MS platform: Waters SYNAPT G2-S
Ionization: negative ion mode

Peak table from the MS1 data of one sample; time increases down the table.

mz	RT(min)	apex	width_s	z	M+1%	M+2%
312.095	2.35	4.1e2	7	-	-	-
267.096	2.37	8.6e2	7	-	-	-
759.054	2.37	8.4e2	12	-	-	-
245.114	2.37	5.7e2	6	-	-	-
556.097	2.39	9.6e2	33	-	-	-
588.108	2.39	8.6e2	7	-	-	-
310.002	2.39	5.6e2	29	-	-	-
128.035	2.39	4.8e2	12	-	-	-
624.085	2.41	6.3e2	33	-	-	-
753.037	2.41	6.2e2	16	1	38	-
373.991	2.41	4.5e2	23	-	-	-
368.034	2.43	3.7e3	36	1	17	-
827.043	2.43	6.0e2	25	-	-	-
317.149	2.43	5.1e2	33	-	-	-
278.051	2.43	4.1e2	15	-	-	-
234.064	2.45	5.7e2	12	-	-	-
707.972	2.45	5.0e2	7	-	-	-
436.021	2.47	2.8e3	31	1	18	-
623.082	2.47	2.1e3	31	-	-	-
878.129	2.47	6.4e2	31	-	-	-
743.152	2.47	5.6e2	9	-	-	-
549.077	2.48	1.2e3	32	1	30	-
344.147	2.50	8.4e2	9	1	24	-
366.129	2.50	7.9e2	7	-	-	-
365.136	2.50	4.1e2	10	-	-	-
872.114	2.50	4.0e2	24	-	-	-
691.070	2.52	1.1e3	14	-	-	-
804.126	2.52	5.6e2	20	-	-	-
555.094	2.53	3.8e3	32	-	-	-
379.071	2.53	2.3e3	7	1	16	-
277.089	2.53	6.2e2	14	-	-	-
296.099	2.53	6.0e2	4	-	-	-
753.192	2.53	4.4e2	5	-	-	-
742.154	2.55	2.4e3	15	1	30	8
810.142	2.55	1.2e3	21	-	-	-
394.138	2.55	1.0e3	8	-	-	-
144.046	2.55	7.1e2	9	-	-	-
566.131	2.55	6.5e2	7	-	-	-
311.068	2.55	5.4e2	34	-	-	-
545.065	2.55	4.6e2	24	-	-	-
561.057	2.55	4.1e2	11	-	-	-
481.090	2.57	1.7e3	31	-	-	-
377.112	2.57	7.4e2	8	-	-	-
390.082	2.60	1.5e3	7	-	-	-
929.214	2.60	1.2e3	10	-	-	-
668.152	2.60	1.1e3	11	1	32	-
429.075	2.60	1.0e3	14	-	-	-
284.029	2.60	8.9e2	15	-	-	-
412.062	2.60	5.5e2	7	-	-	-
1116.276	2.60	5.1e2	7	-	-	-
690.140	2.60	4.1e2	8	-	-	-
222.030	2.61	3.2e3	31	-	-	-
980.300	2.61	3.0e3	6	1	56	21
861.227	2.61	2.7e3	8	1	35	-
1099.374	2.61	2.1e3	6	1	74	-
719.236	2.61	2.1e3	6	-	-	-
72.009	2.61	2.0e3	14	-	-	-
548.147	2.61	1.7e3	6	1	30	-
600.164	2.61	1.6e3	9	1	35	-
906.295	2.61	1.3e3	5	1	63	-
1167.359	2.61	1.2e3	6	1	63	-
224.027	2.61	1.1e3	29	-	-	-
855.209	2.61	1.1e3	8	1	31	-
1093.355	2.61	1.0e3	5	-	-	-
736.137	2.61	1.0e3	15	1	47	-
596.152	2.61	9.2e2	8	1	41	31
787.230	2.61	8.8e2	9	-	-	-
783.213	2.61	8.7e2	5	-	-	-
409.091	2.61	8.4e2	5	-	-	-
974.281	2.61	8.4e2	6	1	78	-
1048.290	2.61	7.9e2	8	1	63	-
592.225	2.61	7.4e2	7	-	-	-
1042.274	2.61	6.6e2	7	-	-	-
367.106	2.61	5.8e2	6	-	-	-
493.067	2.61	5.7e2	9	-	-	-
664.137	2.61	5.7e2	8	1	34	34
735.211	2.61	5.5e2	6	-	-	-
1161.343	2.61	5.5e2	5	1	33	-
923.196	2.61	5.2e2	10	1	73	-
377.078	2.61	4.9e2	17	-	-	-
471.088	2.61	4.7e2	8	-	-	-
384.077	2.61	4.6e2	6	-	-	-
91.055	2.61	4.5e2	7	-	-	-
680.124	2.61	4.4e2	11	-	-	-
803.192	2.61	4.2e2	5	-	-	-
483.175	2.61	4.1e2	9	-	-	-
403.074	2.61	4.1e2	11	-	-	-
405.164	2.63	3.1e3	10	1	26	-
276.085	2.63	2.8e3	35	-	-	-
787.223	2.63	1.1e3	7	1	45	-
391.094	2.63	6.5e2	10	-	-	-
650.207	2.63	5.1e2	8	1	29	-
477.079	2.63	4.7e2	19	-	-	-
463.144	2.63	4.6e2	7	-	-	-
779.284	2.63	4.0e2	8	-	-	-
407.125	2.63	4.0e2	14	-	-	-
617.064	2.65	1.2e3	31	-	-	-
231.081	2.65	7.1e2	5	-	-	-
759.051	2.65	6.1e2	16	-	-	-
482.095	2.65	4.7e2	20	-	-	-
